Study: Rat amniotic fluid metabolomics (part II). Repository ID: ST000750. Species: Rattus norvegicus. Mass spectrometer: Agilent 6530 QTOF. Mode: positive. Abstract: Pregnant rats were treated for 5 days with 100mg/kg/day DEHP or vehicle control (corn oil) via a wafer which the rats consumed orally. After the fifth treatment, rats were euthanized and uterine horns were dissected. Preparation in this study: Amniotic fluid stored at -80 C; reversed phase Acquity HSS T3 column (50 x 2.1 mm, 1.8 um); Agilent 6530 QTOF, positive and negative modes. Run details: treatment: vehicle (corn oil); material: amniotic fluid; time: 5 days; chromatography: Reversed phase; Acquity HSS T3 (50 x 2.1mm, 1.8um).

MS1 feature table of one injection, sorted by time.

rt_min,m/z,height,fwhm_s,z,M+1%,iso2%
21.34,297.235,1.8e3,4,-,-,-
21.35,142.983,4.5e3,11,-,-,-
21.37,247.227,5.9e3,4,-,-,-
21.37,255.230,5.7e3,5,1,26,-
21.37,311.194,5.6e3,5,1,21,-
21.37,313.234,4.4e3,3,-,-,-
21.37,309.233,3.1e3,4,-,-,-
21.37,249.183,2.9e3,6,-,-,-
21.37,335.240,2.7e3,10,-,-,-
21.37,271.220,2.1e3,5,-,-,-
21.37,331.180,2.7e3,4,-,-,-
21.37,143.091,2.4e3,5,-,-,-
21.37,352.224,1.8e3,7,-,-,-
21.37,176.612,1.7e3,4,-,-,-
21.38,369.245,3.1e3,4,-,-,-
21.39,185.992,2.5e3,13,-,-,-
21.42,525.282,7.3e3,4,1,37,-
21.42,382.442,3.4e3,4,1,37,-
21.42,233.190,1.7e3,6,-,-,-
21.42,271.130,1.7e3,4,2,39,-
21.42,157.575,2.7e3,3,-,-,-
21.42,140.069,2.4e3,67,-,-,-
21.43,337.111,3.1e3,4,-,-,-
21.43,311.199,2.7e3,5,-,-,-
21.44,127.985,6.5e3,485,-,-,-
21.44,399.251,5.7e3,4,1,20,-
21.44,337.108,2.9e3,11,-,-,-
21.44,279.222,2.5e3,5,-,-,-
21.44,174.958,2.2e3,11,-,-,-
21.45,295.218,8.2e3,5,-,-,-
21.45,398.363,7.1e3,4,1,32,-
21.45,319.225,6.0e3,37,-,-,-
21.45,297.231,2.1e3,17,-,-,-
21.45,369.252,1.7e3,3,-,-,-
21.47,140.962,4.0e3,20,-,-,-
21.47,317.209,3.9e3,7,-,-,-
21.47,117.956,2.3e3,22,-,-,-
21.47,322.242,1.7e3,9,-,-,-
21.47,583.255,4.7e3,5,1,37,-
21.47,343.224,2.7e3,8,-,-,-
21.47,174.961,2.3e3,5,-,-,-
21.48,645.291,3.0e3,5,1,45,-
21.48,175.604,1.9e3,5,-,-,-
21.49,142.028,2.6e3,4,-,-,-
21.49,349.234,2.3e3,10,-,-,-
21.49,338.240,1.9e3,6,-,-,-
21.50,426.356,1.8e3,4,-,-,-
21.52,320.233,1.7e3,16,-,-,-
21.52,310.238,4.4e3,5,-,-,-
21.52,186.598,3.4e3,3,-,-,-
21.52,156.989,3.1e3,116,-,-,-
21.52,317.205,2.8e3,5,-,-,-
21.52,129.026,2.2e3,24,-,-,-
21.54,284.238,7.1e3,4,-,-,-
21.54,335.247,3.5e3,11,-,-,-
21.54,285.238,1.9e3,5,-,-,-
21.55,368.352,4.3e3,3,1,37,-
21.56,263.198,3.4e3,16,1,28,-
21.56,112.987,2.7e3,18,-,-,-
21.57,490.291,7.1e3,4,1,35,-
21.57,357.257,2.4e3,3,-,-,-
21.57,386.363,2.0e3,7,-,-,-
21.57,322.258,1.9e3,3,-,-,-
21.57,275.196,1.7e3,10,-,-,-
21.57,185.109,2.5e3,9,-,-,-
21.57,361.235,1.8e3,5,-,-,-
21.57,225.912,1.7e3,40,-,-,-
21.58,140.070,2.1e3,3,-,-,-
21.59,185.112,2.5e3,18,-,-,-
21.59,167.127,1.8e3,4,-,-,-
21.60,283.249,1.7e3,6,-,-,-
21.60,133.973,1.7e3,44,-,-,-
21.61,296.224,2.7e3,7,-,-,-
21.61,359.253,1.7e3,3,-,-,-
21.62,351.248,3.7e3,27,-,-,-
21.62,255.229,2.9e3,13,-,-,-
21.62,142.032,2.9e3,12,-,-,-
21.62,339.247,2.7e3,13,-,-,-
21.62,322.269,7.0e3,3,-,-,-
21.62,277.213,4.5e3,12,1,19,-
21.62,151.036,2.2e3,9,-,-,-
21.62,317.209,1.9e3,6,-,-,-
21.63,335.244,3.8e3,4,-,-,-
21.63,279.220,2.3e3,5,-,-,-
21.64,281.212,7.4e3,3,-,-,-
21.64,401.285,3.1e3,2,-,-,-
21.64,211.931,2.0e3,16,-,-,-
21.65,355.247,1.8e3,4,1,32,-
21.66,266.640,3.9e3,4,-,-,-
21.66,297.236,2.0e3,2,-,-,-
21.66,283.258,2.0e3,7,-,-,-
21.67,203.051,1.8e3,3,-,-,-
21.67,373.230,1.7e3,4,-,-,-
21.67,551.215,3.6e3,3,-,-,-
21.67,291.225,2.1e3,5,-,-,-
21.67,315.196,1.7e3,3,-,-,-
21.68,139.983,2.7e3,8,-,-,-
21.69,445.313,2.8e3,3,1,29,-
21.69,85.964,2.7e3,294,-,-,-
21.69,249.182,2.5e3,15,-,-,-
